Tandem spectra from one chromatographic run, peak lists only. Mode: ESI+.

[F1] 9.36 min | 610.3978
strong (>30%): 610.397
weak (<5%): 200.952 227.199 336.926

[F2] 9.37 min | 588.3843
strong (>30%): 588.384
weak (<5%): 227.200 568.029 568.361

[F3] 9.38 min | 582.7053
strong (>30%): 227.200 582.705
medium (5-30%): 83.083 128.951 184.890 200.949 216.922 226.951 228.202 242.842 252.876 310.837 312.832 320.865 333.187 378.818 541.370

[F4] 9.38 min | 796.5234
strong (>30%): 796.521
medium (5-30%): 226.949 647.398 647.901 648.398
weak (<5%): 200.952 216.922 252.870 307.266 308.272 320.863 326.897 336.933 388.845 456.841 524.824 588.385 795.012

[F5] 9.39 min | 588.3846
strong (>30%): 588.385
weak (<5%): 227.200

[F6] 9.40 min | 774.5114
strong (>30%): 774.511
medium (5-30%): 200.952 226.950 625.382 625.883
weak (<5%): 90.975 158.963 232.912 307.263 336.929 362.933 368.887 430.915 504.856 566.875 626.382 626.896 772.016

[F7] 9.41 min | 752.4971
strong (>30%): 752.497
medium (5-30%): 603.372 603.876 604.375
weak (<5%): 158.963 216.922 218.917 226.952 307.259 342.873 352.899 410.857 566.370 566.881 604.871 709.367 749.506 750.689

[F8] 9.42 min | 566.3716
strong (>30%): 566.371
weak (<5%): 226.949 227.200

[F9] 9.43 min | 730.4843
strong (>30%): 730.484
medium (5-30%): 581.359 581.862
weak (<5%): 90.975 158.962 200.951 226.951 252.877 307.263 320.864 321.241 388.853 524.820 566.376 566.878 582.364 582.875 727.477

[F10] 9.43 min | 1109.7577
strong (>30%): 1109.756
medium (5-30%): 226.951
weak (<5%): 140.064 158.964 200.952 216.922 227.200 362.928 368.885 430.912 556.875 634.868

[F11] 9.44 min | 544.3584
strong (>30%): 544.358
weak (<5%): 200.951 227.200

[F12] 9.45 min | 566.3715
strong (>30%): 566.370
medium (5-30%): 158.963 226.951
weak (<5%): 90.976 184.885 200.948 227.201 282.274 294.864 294.941 362.919

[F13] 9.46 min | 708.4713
strong (>30%): 708.471
medium (5-30%): 200.951 226.948 544.358 559.348 559.844 560.349
weak (<5%): 158.961 216.922 218.921 252.881 310.835 310.930 336.925 368.887 544.857 705.508 706.456

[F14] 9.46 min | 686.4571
strong (>30%): 686.456
medium (5-30%): 537.332 537.833
weak (<5%): 80.949 158.963 200.950 216.922 218.917 226.950 321.237 336.927 538.334 538.837 683.444

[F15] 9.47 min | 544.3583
strong (>30%): 544.357
weak (<5%): 80.947 158.963 200.951 216.924 226.876 226.955 227.203 252.874 294.864 320.865

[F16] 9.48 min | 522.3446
strong (>30%): 522.345
weak (<5%): 184.887 227.199 252.875 320.864

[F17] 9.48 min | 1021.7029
strong (>30%): 1021.702

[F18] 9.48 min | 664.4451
strong (>30%): 664.443
medium (5-30%): 158.961 200.951 226.951 515.318 515.819
weak (<5%): 90.974 184.887 252.877 311.293 321.241 326.896 336.930 495.277 516.824 552.332 662.439

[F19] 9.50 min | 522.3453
strong (>30%): 522.345
weak (<5%): 80.945 158.963 184.888 200.951 226.949 227.204 252.874 320.860

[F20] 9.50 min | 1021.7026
strong (>30%): 1021.703
weak (<5%): 226.951

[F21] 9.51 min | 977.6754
strong (>30%): 977.677
weak (<5%): 227.201

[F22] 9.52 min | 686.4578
strong (>30%): 686.458
medium (5-30%): 90.976 158.963 200.951 216.921 226.951 541.374 684.448
weak (<5%): 80.946 174.957 218.921 453.320 515.814 683.485 684.929

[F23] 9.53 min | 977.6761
strong (>30%): 977.676
weak (<5%): 227.199

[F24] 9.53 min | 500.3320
strong (>30%): 90.976 158.962 226.951 500.331
medium (5-30%): 184.889 252.876
weak (<5%): 182.895 320.860

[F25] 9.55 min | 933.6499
strong (>30%): 933.650

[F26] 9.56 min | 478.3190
strong (>30%): 478.321
medium (5-30%): 90.977 148.934 158.963 184.887 216.919 218.921 475.278 475.325

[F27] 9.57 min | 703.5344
strong (>30%): 226.951 703.532
medium (5-30%): 158.962 200.953 362.849 362.923 700.454 700.510
weak (<5%): 90.975

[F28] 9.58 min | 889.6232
strong (>30%): 889.624

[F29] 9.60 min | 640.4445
strong (>30%): 640.444
medium (5-30%): 158.963 200.950 226.950 283.264 638.627
weak (<5%): 174.950 184.890 252.878 300.903 311.294 312.297 320.857 637.132 637.418 638.423

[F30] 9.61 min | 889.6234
strong (>30%): 889.624

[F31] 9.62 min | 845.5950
strong (>30%): 845.597

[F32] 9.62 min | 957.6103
strong (>30%): 889.627 890.628
medium (5-30%): 158.965 200.951 218.916 226.950 410.854 891.626 953.684 954.696 955.703
weak (<5%): 352.912 478.856 488.880 845.601 892.615

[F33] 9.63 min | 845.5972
strong (>30%): 845.598
weak (<5%): 845.987

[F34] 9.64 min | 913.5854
strong (>30%): 845.597 846.601
medium (5-30%): 847.605
weak (<5%): 226.950

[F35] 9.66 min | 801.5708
strong (>30%): 801.571

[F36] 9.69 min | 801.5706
strong (>30%): 801.571

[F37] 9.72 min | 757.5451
strong (>30%): 757.545

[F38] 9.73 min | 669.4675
strong (>30%): 669.465
medium (5-30%): 158.963 200.951 226.951
weak (<5%): 90.978 184.888 190.923 216.923 227.951 311.294 336.930 666.434 667.396

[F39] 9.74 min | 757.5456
strong (>30%): 757.546
weak (<5%): 226.952

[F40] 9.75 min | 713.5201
strong (>30%): 713.519

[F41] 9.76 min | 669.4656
strong (>30%): 669.467
medium (5-30%): 90.977 158.964 200.951 226.952
weak (<5%): 184.886 216.920 260.909 311.295 326.896 336.931 394.894 396.900 404.907 666.632 667.403

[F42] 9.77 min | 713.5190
strong (>30%): 713.519

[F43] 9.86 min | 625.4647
strong (>30%): 625.466
medium (5-30%): 622.029
weak (<5%): 158.964 216.923 226.952 425.286 477.991 540.005 558.016 623.032

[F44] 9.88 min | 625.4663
strong (>30%): 625.466
medium (5-30%): 622.030
weak (<5%): 158.964 216.921 226.951 425.290 477.988 540.008 558.019 623.034

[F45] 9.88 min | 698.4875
strong (>30%): 226.950 698.489
medium (5-30%): 158.962 200.952 362.926
weak (<5%): 216.921 218.919 226.877 227.954 294.940 430.917

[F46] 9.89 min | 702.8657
strong (>30%): 226.951 699.490
medium (5-30%): 90.977 158.963 200.951 362.928 698.989 699.982
weak (<5%): 294.942

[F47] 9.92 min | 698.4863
strong (>30%): 226.951 698.488
medium (5-30%): 158.963 200.951
weak (<5%): 90.976 218.919 294.939 362.923 430.914

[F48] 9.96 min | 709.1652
strong (>30%): 200.951 709.164
medium (5-30%): 64.977 158.963 216.922 218.919 226.952 232.909 252.875 336.925 368.884 707.167 707.453
weak (<5%): 174.951 234.908 300.897 310.928 378.917

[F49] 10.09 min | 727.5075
strong (>30%): 727.507
medium (5-30%): 158.963 200.952 216.920 226.950 320.862 685.432
weak (<5%): 82.943 90.976 218.922 252.875 264.926 294.939 336.928 352.905 388.845 456.828 686.445

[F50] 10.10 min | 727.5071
strong (>30%): 727.509
medium (5-30%): 90.976 158.963 200.953 216.921 218.920 226.951 320.866 685.438
weak (<5%): 140.067 174.953 184.887 252.875 354.890 362.932 388.847 686.433 687.437

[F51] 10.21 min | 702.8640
strong (>30%): 226.951
medium (5-30%): 90.975 158.963 200.951 294.935 362.928
weak (<5%): 216.922

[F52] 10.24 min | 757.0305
strong (>30%): 216.923 226.950 757.034
medium (5-30%): 90.977 158.962 200.951 218.916 227.952 352.895 362.925 420.886
weak (<5%): 336.922 422.877 430.913 755.452 755.523

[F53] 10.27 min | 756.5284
strong (>30%): 226.951 756.529
medium (5-30%): 158.962 200.952 216.922 218.919 352.898 420.885
weak (<5%): 90.977 294.936 354.892 430.911

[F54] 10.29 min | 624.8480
strong (>30%): 622.030
medium (5-30%): 158.964 216.921 226.950 393.969 540.004 558.015 623.030
weak (<5%): 218.919

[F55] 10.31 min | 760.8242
strong (>30%): 216.922 226.951 757.534
medium (5-30%): 90.977 158.962 200.949 218.918 352.899 354.896 362.926 420.887 430.917 757.031 758.030
weak (<5%): 422.882 488.867

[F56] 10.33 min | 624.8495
strong (>30%): 622.028
medium (5-30%): 158.963 216.923 226.951 540.007 623.033
weak (<5%): 90.977

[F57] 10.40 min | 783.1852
strong (>30%): 158.962 226.950 783.183
medium (5-30%): 90.975 174.952 200.952 216.922 218.917 310.928 336.922 352.896 378.914 412.856 514.889 781.183
weak (<5%): 242.939 252.881 320.869

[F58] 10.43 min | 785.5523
strong (>30%): 226.949 785.550
medium (5-30%): 90.976 158.963 200.953 216.922 218.918 310.929 352.909 378.916 446.906 783.184
weak (<5%): 174.953 227.950 242.943 336.929 362.921 456.840

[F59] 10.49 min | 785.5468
strong (>30%): 158.961 216.921 226.951 310.924 785.550
medium (5-30%): 90.975 200.951 208.886 218.919 242.935 248.879 336.930 362.936 378.915 394.884 420.887 446.901 783.179

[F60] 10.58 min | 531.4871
strong (>30%): 200.952 531.487
medium (5-30%): 90.976 158.963 190.923 226.950
weak (<5%): 159.967 528.394

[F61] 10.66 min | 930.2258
strong (>30%): 226.951 930.228
medium (5-30%): 158.963 200.951 216.920 218.921 352.896 362.927 420.885
weak (<5%): 90.975 326.894 336.925 354.896 394.883 404.914 422.886 430.911 520.838

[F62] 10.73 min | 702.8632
strong (>30%): 226.951
medium (5-30%): 158.963 200.951 294.939 362.924 430.912
weak (<5%): 227.954

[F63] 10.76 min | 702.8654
strong (>30%): 226.950
medium (5-30%): 90.976 158.964 200.951 294.940 362.924 430.913
weak (<5%): 227.954

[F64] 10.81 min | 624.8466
strong (>30%): 226.951 622.029
medium (5-30%): 90.976 158.963 200.951 216.922 218.918 477.988 540.010 623.034

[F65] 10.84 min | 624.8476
strong (>30%): 622.029
medium (5-30%): 158.963 216.922 218.919 226.951 540.005 623.034
weak (<5%): 90.977 200.951

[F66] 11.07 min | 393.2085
strong (>30%): 393.209
medium (5-30%): 90.979 158.962
weak (<5%): 391.201

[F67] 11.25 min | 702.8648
strong (>30%): 226.951
medium (5-30%): 90.976 158.963 294.938 362.927

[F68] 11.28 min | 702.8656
strong (>30%): 226.951
medium (5-30%): 90.976 158.963 362.926
weak (<5%): 294.938 430.918

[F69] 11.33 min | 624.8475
strong (>30%): 216.921 226.950 622.029
medium (5-30%): 90.976 158.963 218.917 477.990 540.007 623.030
weak (<5%): 393.970

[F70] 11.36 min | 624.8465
strong (>30%): 216.921 226.951 622.028
medium (5-30%): 90.976 158.963 218.920 352.898 540.006 623.031

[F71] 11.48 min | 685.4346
strong (>30%): 216.922 226.950 685.436
medium (5-30%): 90.975 158.962 200.953 218.921 404.914
weak (<5%): 80.947 227.949 294.938 336.929 683.455

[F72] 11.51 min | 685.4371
strong (>30%): 216.922 226.950 685.438
medium (5-30%): 90.976 158.963 200.951 218.920 336.928 352.900
weak (<5%): 80.944 206.894 208.888 294.938 342.871 394.892 682.576

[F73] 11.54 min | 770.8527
strong (>30%): 226.951
medium (5-30%): 90.976 158.963 227.953 294.939 362.926 430.914

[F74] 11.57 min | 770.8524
strong (>30%): 226.951
medium (5-30%): 90.976 158.964 294.939 362.926 430.913

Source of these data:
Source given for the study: Marine Sediment
Acquired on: impact
Run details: method: C18 RP-UHPLC, positive mode, Bruker maXis Impact; extract: 50% methanol; material: marine reef sediment
Study: SEED Sediment Samples Dec 2018
Repository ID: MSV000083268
